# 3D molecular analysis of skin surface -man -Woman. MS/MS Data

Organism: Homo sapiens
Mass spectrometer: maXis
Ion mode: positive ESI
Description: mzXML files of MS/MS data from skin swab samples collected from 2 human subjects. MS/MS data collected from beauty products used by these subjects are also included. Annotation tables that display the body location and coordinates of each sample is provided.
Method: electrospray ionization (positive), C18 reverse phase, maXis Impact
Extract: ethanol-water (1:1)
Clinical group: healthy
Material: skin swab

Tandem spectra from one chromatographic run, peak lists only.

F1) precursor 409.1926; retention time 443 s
149.0215,0.13  150.9154,0.17  239.2483,0.16  297.2681,0.13  341.7078,0.13  369.1783,0.14  369.3501,0.13  370.3658,0.17
391.1764,0.14  409.1976,1.00

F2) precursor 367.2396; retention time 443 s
121.1004,0.15  123.1150,0.13  125.1262,0.13  184.9490,0.12  227.1612,0.15  239.2483,0.16  285.1465,0.16  351.1991,0.12
365.1334,1.00  367.2398,0.33

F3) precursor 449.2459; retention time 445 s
172.0568,0.13  203.9273,0.14  280.1744,0.14  369.2981,1.00  370.3022,0.34  371.2926,0.29  409.1950,0.19  409.2218,0.13
410.2027,0.14  449.2507,0.25

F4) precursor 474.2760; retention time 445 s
109.1017,0.18  312.9785,0.21  405.3207,0.16  409.2004,0.27  410.4620,0.16  465.8068,0.16  471.2363,1.00  471.3475,0.16
472.2448,0.31  474.2746,0.47

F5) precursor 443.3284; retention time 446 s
95.0835,0.07  97.0782,0.06  163.0653,0.09  311.2932,0.19  313.1918,0.06  325.3188,0.07  347.3200,0.10  360.1923,0.07
441.2988,0.07  443.3340,1.00

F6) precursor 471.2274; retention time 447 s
108.0187,0.08  142.9368,0.07  161.0179,0.08  191.1797,0.13  286.1750,0.07  360.3391,0.09  438.3052,0.10  469.3036,0.10
469.3639,0.08  471.2344,1.00

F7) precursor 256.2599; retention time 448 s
102.0909,0.06  142.9991,0.09  175.9390,0.07  214.2141,0.07  215.8631,0.06  223.7714,0.07  237.1831,0.08  239.8667,0.07
254.2625,0.08  256.2612,1.00

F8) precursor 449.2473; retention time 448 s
123.8600,0.12  163.1413,0.09  174.1221,0.09  176.1133,0.09  257.9734,0.10  368.9706,0.10  369.2949,1.00  370.3100,0.09
385.2886,0.10  407.2806,0.09

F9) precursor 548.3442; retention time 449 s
172.0278,0.53  199.1237,0.44  261.1102,0.41  276.1507,0.49  321.2290,0.45  481.3422,0.43  528.9852,0.40  545.3523,0.45
546.3495,1.00  546.3833,0.41

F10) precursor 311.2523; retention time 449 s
135.0517,0.21  150.9374,0.29  167.1561,0.26  195.1693,0.38  196.0545,0.25  199.2051,0.19  247.8990,0.20  250.1132,0.27
309.1552,0.27  311.2538,1.00

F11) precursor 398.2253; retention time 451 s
108.0893,0.33  125.1684,0.32  145.0993,0.32  149.0210,0.34  240.1016,0.35  247.2568,0.27  266.0860,0.28  395.3624,0.59
396.3700,1.00  398.2258,0.66

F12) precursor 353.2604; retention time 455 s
131.0047,0.04  216.1536,0.04  224.8334,0.04  260.9785,0.04  298.1370,0.05  312.1688,0.04  331.3123,0.07  351.1284,0.05
351.2207,0.12  353.2652,1.00

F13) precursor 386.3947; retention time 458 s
211.0568,0.06  225.7801,0.06  240.2341,0.06  338.3794,0.06  338.4114,0.06  343.2175,0.06  353.3803,0.06  368.3890,0.26
369.3988,0.14  386.3987,1.00

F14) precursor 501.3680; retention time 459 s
227.1215,0.26  313.2729,0.28  317.2167,0.23  441.3189,0.22  467.3137,0.28  481.2316,0.31  482.3980,0.23  484.3453,0.22
499.3574,0.62  501.3751,1.00

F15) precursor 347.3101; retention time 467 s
133.0871,0.39  134.0907,0.22  138.8361,0.20  140.1007,0.22  151.0952,1.00  152.0999,0.59  179.0627,0.19  260.2641,0.19
329.7561,0.20  347.3103,0.56

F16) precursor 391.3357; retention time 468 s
122.0612,0.12  127.1443,0.10  133.0847,0.19  195.1232,0.23  196.1319,0.09  241.2403,0.11  304.1526,0.10  325.2694,0.24
389.3954,0.09  391.3379,1.00

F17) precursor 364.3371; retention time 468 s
97.9074,0.28  107.0733,0.22  151.0945,0.42  159.0112,0.22  166.9846,0.20  213.1840,0.22  347.3132,1.00  347.7523,0.27
348.3159,0.44  349.3279,0.20

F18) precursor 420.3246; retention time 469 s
80.9438,0.23  125.0584,0.26  153.0524,0.27  171.1387,1.00  172.1416,0.26  233.9029,0.33  310.1635,0.27  340.2976,0.30
361.1867,0.24  412.3139,0.29

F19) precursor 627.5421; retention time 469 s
251.0298,0.21  292.0812,0.20  317.1571,0.20  325.1611,0.22  325.2718,1.00  326.2781,0.29  437.1277,0.20  451.8180,0.24
467.2242,0.27  614.1246,0.20

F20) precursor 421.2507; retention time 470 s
171.0634,0.14  171.1407,0.24  172.1348,0.13  285.9875,0.14  291.2557,0.11  314.0213,0.13  333.1672,0.12  353.2798,0.13
401.3071,0.15  421.2547,1.00

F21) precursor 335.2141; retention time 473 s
137.9652,0.79  140.8652,0.85  157.0797,0.69  195.1800,1.00  223.1259,0.69  224.1081,0.98  251.1998,0.85  295.1640,0.83
301.2924,0.69  333.1735,0.75

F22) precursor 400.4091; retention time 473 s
251.9290,0.10  259.1577,0.14  338.3780,0.12  380.3976,0.15  382.4084,0.50  383.3960,0.12  383.4255,0.11  398.3232,0.15
398.3767,0.15  400.4127,1.00

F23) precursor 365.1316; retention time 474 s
118.0525,0.61  159.0055,0.74  203.9562,0.78  207.7719,0.74  239.0806,0.78  273.8162,1.00  295.0121,0.78  309.1405,0.65
362.9459,0.67  363.2645,0.63

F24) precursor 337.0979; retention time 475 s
97.0952,0.53  137.1567,0.52  145.8434,0.58  146.9247,0.65  167.1803,0.82  234.2758,0.77  247.3097,0.58  251.2940,1.00
295.2549,0.79  321.3774,0.68

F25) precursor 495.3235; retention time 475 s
121.1262,0.75  191.2238,0.70  310.3562,0.69  465.3555,0.73  470.7226,0.87  476.4026,0.75  492.4328,0.73  492.7396,0.67
493.4279,0.91  493.4565,1.00

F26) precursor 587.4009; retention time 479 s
176.8987,0.82  187.1067,0.91  267.1194,0.76  307.3024,0.75  325.0924,0.74  358.2154,0.84  584.3874,0.68  584.4671,0.71
585.3855,1.00  585.4346,0.90

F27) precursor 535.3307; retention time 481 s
109.0639,0.28  177.1080,0.29  255.2698,0.29  335.2950,0.29  339.9286,0.29  405.3427,0.29  493.2522,0.28  496.3114,0.33
532.3237,0.42  533.3496,1.00

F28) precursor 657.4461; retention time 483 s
97.0665,0.07  128.0461,0.07  343.2249,0.08  387.2453,0.09  456.0416,0.08  626.8912,0.10  654.4774,0.10  655.4554,0.16
655.8886,0.07  657.4550,1.00

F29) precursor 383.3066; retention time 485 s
173.0733,0.47  189.2146,0.56  204.0204,0.47  222.1431,0.51  310.2720,0.51  337.8455,0.57  340.1930,0.60  340.9937,0.51
343.0735,0.43  381.2975,1.00

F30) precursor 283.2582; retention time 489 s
95.0824,0.24  107.0899,0.24  125.0978,0.35  135.1208,0.24  177.1636,0.25  186.1550,0.28  195.1799,0.31  206.2209,0.27
247.2401,0.43  265.2523,1.00

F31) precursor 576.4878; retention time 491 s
221.0734,0.38  263.1398,0.36  293.1602,0.26  337.1125,0.28  438.2557,0.32  438.3099,0.31  442.1519,0.24  445.1452,0.27
574.7354,0.41  576.4951,1.00

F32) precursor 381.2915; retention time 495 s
199.2182,0.09  243.9401,0.05  280.9094,0.05  303.2989,0.06  316.8051,0.08  373.2682,0.04  376.9187,0.06  379.2989,0.09
381.2954,1.00

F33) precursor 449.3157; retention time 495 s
133.0968,0.59  150.1089,0.79  175.1502,0.64  206.2433,1.00  223.1462,0.59  226.9502,0.59  311.0008,0.70  382.3090,0.51
406.3286,0.59  443.2395,0.59

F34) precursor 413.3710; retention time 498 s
159.1144,0.28  201.1620,0.35  255.2222,0.26  273.2209,0.26  297.2572,0.27  341.9206,0.31  358.9996,0.26  395.3649,0.34
411.3064,0.33  413.3732,1.00

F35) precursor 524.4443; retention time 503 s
253.1405,0.41  283.1717,0.32  394.0190,0.33  491.2827,0.34  507.3622,0.33  507.4212,1.00  508.4315,0.78  509.4309,0.41
522.6020,0.51  524.4456,0.40

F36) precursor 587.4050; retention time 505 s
249.1757,0.22  417.2348,0.19  539.0213,0.27  549.3604,0.21  568.0165,0.22  568.6870,0.20  583.8568,0.23  584.3955,0.17
585.3630,0.26  587.4067,1.00

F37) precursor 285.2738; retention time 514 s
91.0542,0.26  103.0728,0.26  117.0863,0.24  139.1134,0.23  145.1208,0.23  153.0918,0.22  168.1444,0.28  171.1385,0.23
172.1346,0.30  285.2767,1.00

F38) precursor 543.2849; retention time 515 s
104.9607,0.22  107.0838,0.29  142.9476,0.23  199.0588,0.22  314.2641,0.19  355.9929,0.19  395.3241,0.18  439.3692,0.20
540.4116,0.19  543.2919,1.00

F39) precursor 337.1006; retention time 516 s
123.1194,0.09  125.0973,0.16  135.0032,0.13  226.2202,0.05  277.9032,0.12  303.3142,0.12  335.1828,0.09  337.1048,1.00

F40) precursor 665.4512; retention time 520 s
283.2595,0.06  307.2646,0.05  311.3091,0.09  378.8975,0.05  598.3988,0.11  623.1447,0.05  642.7483,0.05  662.3224,0.05
663.4792,0.11  665.4607,1.00

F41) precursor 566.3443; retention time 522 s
235.8496,0.11  430.9182,0.17  517.7982,0.11  532.3596,1.00  532.8633,0.49  533.3579,0.21  533.8635,0.17  563.3861,0.18
563.4377,0.12  564.0371,0.12

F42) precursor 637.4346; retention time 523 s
195.0553,0.73  259.1808,0.85  281.2778,0.90  283.2755,0.76  283.3111,0.88  362.9290,1.00  435.2908,0.75  449.2162,0.71
510.1896,0.80  596.0546,0.73

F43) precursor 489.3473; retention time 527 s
147.9147,0.21  218.9174,0.19  233.1134,0.71  234.1182,0.25  388.9020,0.20  393.3105,0.22  402.8490,0.19  486.3259,0.18
487.3511,0.20  489.3493,1.00

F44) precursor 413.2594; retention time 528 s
138.9742,0.03  190.9867,0.03  215.1294,0.03  233.2267,0.05  301.1385,0.05  367.2667,0.03  395.3575,0.03  398.9718,0.04
411.3426,0.35  413.2640,1.00

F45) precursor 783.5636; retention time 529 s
185.1484,0.08  193.1106,0.09  348.4276,0.08  385.8390,0.09  393.2937,1.00  394.3001,0.26  413.2606,0.65  414.2672,0.25
430.9020,0.11  583.8738,0.08

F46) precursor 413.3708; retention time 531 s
117.0666,0.16  131.0848,0.22  145.1005,0.28  187.1445,0.21  273.2432,0.18  298.2662,0.19  379.2409,0.15  395.3662,1.00
396.3644,0.37  411.3086,0.29

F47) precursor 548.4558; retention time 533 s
157.1100,0.72  227.2002,0.57  243.1647,0.68  252.2709,0.58  261.0490,0.74  266.1483,0.66  391.7119,1.00  532.5001,0.80
545.4152,0.57  546.3848,0.57

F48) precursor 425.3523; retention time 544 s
143.8260,0.06  160.0871,0.06  161.1364,0.07  273.9147,0.06  277.2585,0.06  302.2564,0.07  311.6680,0.06  360.6787,0.06
422.0691,0.07  425.3584,1.00

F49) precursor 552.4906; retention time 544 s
201.1670,0.22  263.2326,0.28  280.2613,0.67  298.2571,0.29  314.2635,0.94  534.4813,0.26  535.4939,0.39  550.6264,0.28
550.7076,0.23  552.4950,1.00

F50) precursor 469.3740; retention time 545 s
155.9638,0.76  270.2364,1.00  364.1001,0.89  401.2851,0.91  408.3894,0.87  414.3032,0.74  453.3534,0.89  466.1777,0.80
467.3611,1.00  467.5367,0.85

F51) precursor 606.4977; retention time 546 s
132.9570,0.62  133.9779,0.66  326.3173,0.71  423.3606,0.67  443.3578,0.66  472.9054,0.67  603.5353,0.64  604.4078,0.81
604.5394,0.64  604.9260,1.00

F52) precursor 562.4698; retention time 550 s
226.9518,1.00  294.9381,0.48  362.9279,0.91  430.9130,0.52  458.8253,0.62  559.1535,0.56  559.3848,0.94  560.3902,0.57
560.5145,0.46  560.7172,0.77

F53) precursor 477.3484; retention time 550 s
133.9735,0.89  270.3138,0.96  298.3564,0.68  367.1497,0.96  430.3500,0.79  431.3994,1.00  457.3642,0.98  458.4034,0.70
473.9076,0.96  475.3689,0.70

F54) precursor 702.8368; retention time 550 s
90.9877,0.41  158.9613,0.50  226.9493,0.50  236.1271,0.39  305.1675,0.39  362.9253,0.55  430.9074,0.89  430.9142,1.00
498.9072,0.54  548.8378,0.41

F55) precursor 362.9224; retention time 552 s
90.0394,0.16  125.1421,0.24  158.9595,0.16  176.9790,0.22  204.8437,0.23  226.9526,1.00  246.2914,0.22  294.9397,0.18
351.0357,0.16  360.3212,0.21

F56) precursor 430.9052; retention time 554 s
158.9635,0.17  177.1297,0.20  198.1421,0.16  225.7387,0.19  226.9520,1.00  294.9598,0.19  360.3255,0.18  429.1629,0.15
429.3174,0.29  429.3765,0.45

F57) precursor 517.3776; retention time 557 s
106.8897,0.09  150.0939,0.09  226.9544,0.21  233.1164,0.26  233.1502,0.08  294.9370,0.11  381.2853,0.08  437.4497,0.07
515.3555,0.09  517.3795,1.00

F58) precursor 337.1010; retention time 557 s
105.9391,0.17  122.0739,0.14  130.9877,0.28  156.0032,0.25  223.0981,0.31  261.2563,0.19  290.7611,0.17  303.3046,0.20
321.3195,0.22  337.1005,1.00

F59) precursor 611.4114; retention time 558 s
257.2548,0.09  282.2627,0.10  379.8931,0.09  452.6851,0.12  590.3765,0.12  607.5125,0.11  608.3907,0.08  608.5432,0.11
609.4400,0.12  611.4191,1.00

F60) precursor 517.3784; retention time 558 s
226.9494,0.25  233.1817,0.20  292.2271,0.18  347.7824,0.24  375.9156,0.19  477.3320,0.26  514.3598,0.24  515.2495,0.20
515.3826,0.28  517.3850,1.00

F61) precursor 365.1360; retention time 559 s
158.9611,0.09  226.9510,0.23  227.9544,0.05  256.1578,0.06  294.9435,0.09  308.0950,0.06  347.1999,0.07  354.1323,0.05
362.3219,0.06  365.1352,1.00

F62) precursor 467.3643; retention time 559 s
200.2011,0.25  255.0927,0.24  285.8127,0.24  354.8869,0.24  412.3634,0.25  429.3768,1.00  430.3844,0.45  464.4460,0.25
464.5345,0.32  465.3574,0.27

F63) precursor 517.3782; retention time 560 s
157.8596,0.37  209.1186,0.37  233.1164,1.00  234.1202,0.28  381.3001,0.47  404.9160,0.28  409.3739,0.39  424.3277,0.32
515.3616,0.37  517.3804,0.89

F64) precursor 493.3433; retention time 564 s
187.7970,0.27  218.9221,0.25  262.0280,0.25  270.3125,0.43  301.9850,0.22  328.2595,0.22  356.8846,0.21  456.2299,0.24
475.4008,0.21  493.3461,1.00

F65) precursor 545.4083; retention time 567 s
243.9402,0.27  262.1521,0.28  270.9745,0.30  335.1230,0.45  347.2919,0.28  362.9201,0.44  429.9774,0.31  489.4657,0.34
543.5568,0.29  545.4131,1.00

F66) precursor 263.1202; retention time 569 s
105.0378,0.05  180.9825,0.12  181.9343,0.14  222.8579,0.15  229.8438,0.22  241.7380,0.14  261.1172,0.35  263.1225,1.00

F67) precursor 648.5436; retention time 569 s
157.1217,0.18  158.9558,0.25  160.9621,0.23  226.9567,0.18  294.9342,0.22  337.1043,0.18  599.7115,0.22  625.0713,0.19
646.4463,0.21  648.5436,1.00

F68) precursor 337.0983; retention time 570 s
261.0942,0.86  268.3251,0.58  275.1627,0.62  277.2897,0.90  294.9084,0.90  302.8361,1.00  333.9742,0.30  335.1607,0.70
335.1830,0.70  335.2191,0.66

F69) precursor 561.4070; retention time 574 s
226.9477,0.16  294.9452,0.10  489.7265,0.11  529.5060,0.13  543.0939,0.12  556.8540,0.11  559.3367,0.15  559.3934,0.27
559.4438,0.23  561.4070,1.00

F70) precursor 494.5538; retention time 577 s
226.9524,0.28  270.3148,0.24  278.2902,0.15  362.9309,0.15  381.2897,0.16  455.2875,0.17  479.4636,0.24  491.4018,0.16
492.4065,0.19  494.5611,1.00

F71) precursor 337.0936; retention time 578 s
107.9378,1.00  151.0735,0.49  158.8603,0.55  177.1603,0.79  268.9695,0.81  270.9938,0.74  271.2101,0.81  296.3062,0.85
329.6975,0.77  335.2173,0.72

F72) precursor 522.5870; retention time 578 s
227.1569,0.20  252.7661,0.25  298.2967,0.27  298.3551,0.22  320.8623,0.23  388.8432,0.26  519.4580,0.33  520.5592,0.32
520.5908,0.24  522.5918,1.00

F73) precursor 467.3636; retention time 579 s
177.1987,0.16  226.9515,0.21  358.1376,0.16  382.7784,0.19  399.3521,0.35  422.3865,0.24  425.3451,0.27  464.1414,0.16
465.1540,0.20  467.3683,1.00

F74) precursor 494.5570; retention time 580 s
85.0164,0.38  184.0123,0.31  226.9525,1.00  270.3193,0.43  271.3185,0.38  294.9375,0.43  366.9204,0.53  374.2732,0.32
429.2440,0.34  492.5727,0.35

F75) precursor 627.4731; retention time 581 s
297.2771,0.54  308.2762,0.44  321.3284,1.00  322.3355,0.58  377.3136,0.49  386.1996,0.48  566.5723,0.49  608.7455,0.51
624.9694,0.65  627.4700,0.62

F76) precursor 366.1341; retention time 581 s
158.9703,1.00  167.9988,0.98  191.0826,0.56  228.9573,0.41  235.0966,0.57  314.7081,0.44  316.9188,0.51  323.3896,0.74
359.4065,0.57  363.2239,0.39

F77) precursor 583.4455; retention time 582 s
99.0514,0.66  186.1257,0.57  227.2081,0.67  243.9476,0.65  263.1308,0.62  268.1622,0.61  308.3020,1.00  362.9332,0.57
376.8859,0.57  581.9357,0.65

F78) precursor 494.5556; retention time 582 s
158.9692,0.63  226.9497,0.93  239.9415,0.55  270.3124,0.99  271.3181,1.00  359.1588,0.41  420.6903,0.52  425.8909,0.46
453.3718,0.51  482.1944,0.47

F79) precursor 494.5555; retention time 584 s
144.0727,0.24  162.0582,0.19  171.8426,0.20  226.9514,1.00  270.3128,0.28  271.3224,0.32  294.9441,0.26  309.7680,0.29
430.9254,0.21  489.8071,0.22

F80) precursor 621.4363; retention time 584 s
165.0925,0.70  377.9530,0.47  420.3596,0.46  437.2864,0.47  577.8903,0.54  617.4692,0.46  617.9415,0.63  618.4413,0.63
619.4282,0.51  619.5143,1.00

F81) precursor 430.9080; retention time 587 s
187.0334,0.10  226.9500,1.00  240.1508,0.12  290.1963,0.11  294.9347,0.29  365.1153,0.11  428.3788,0.12  428.7043,0.16
429.1577,0.13  429.3093,0.11

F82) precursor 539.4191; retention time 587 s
265.9604,0.59  268.2603,0.70  336.9318,0.60  424.8241,0.56  504.8098,0.67  506.8510,0.54  536.3937,0.73  536.5894,0.56
537.2397,0.61  537.5733,1.00

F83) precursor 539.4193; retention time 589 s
237.8500,0.55  279.0962,0.57  289.1709,0.60  294.9465,0.49  336.9317,0.62  439.3958,0.53  469.3535,0.87  536.5901,1.00
537.4490,0.67  537.6784,0.57

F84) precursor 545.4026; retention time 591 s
212.8899,0.41  226.9497,0.55  233.1122,0.72  234.1299,0.38  252.8702,0.46  389.1332,0.40  530.5024,0.48  535.9764,0.41
543.3907,1.00  543.4797,0.43

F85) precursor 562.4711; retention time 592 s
226.9535,0.42  249.1424,0.13  275.1634,0.14  362.9240,0.32  415.9560,0.15  449.0855,0.18  453.3938,0.14  559.0505,0.15
560.8214,0.21  562.4761,1.00

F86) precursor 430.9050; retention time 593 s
158.9661,0.29  161.0181,0.08  190.1437,0.10  226.9501,1.00  227.9577,0.11  228.9461,0.08  310.2823,0.08  320.8645,0.13
362.9346,0.17  428.2296,0.08

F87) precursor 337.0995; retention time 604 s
157.1395,0.50  169.1237,1.00  196.0260,0.66  201.8709,0.70  228.8676,0.55  268.2492,0.54  297.8336,0.45  313.1989,0.45
319.9272,0.73  334.1404,0.41

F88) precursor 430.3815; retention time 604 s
226.9535,0.68  277.7297,0.43  311.2918,1.00  312.2908,0.67  325.3399,0.41  364.2868,0.55  364.9101,0.39  365.1382,0.41
416.3360,0.59  428.3780,0.52

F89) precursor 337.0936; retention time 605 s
101.0561,0.61  170.1480,0.45  268.2759,0.55  280.7570,0.78  284.8875,1.00  302.8565,0.66  306.8390,0.40  330.7118,0.76

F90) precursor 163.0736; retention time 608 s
115.9621,1.00  117.9587,0.50  125.9837,0.76  127.9021,0.29  135.0979,0.34  140.9693,0.44  145.9602,0.46  161.0991,0.28

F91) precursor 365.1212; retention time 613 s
204.0819,0.74  215.9150,0.72  216.9193,1.00  220.9332,0.67  317.2226,0.90  327.1073,0.77  339.9196,0.63  352.8658,0.91
363.2415,0.86  363.3250,0.67
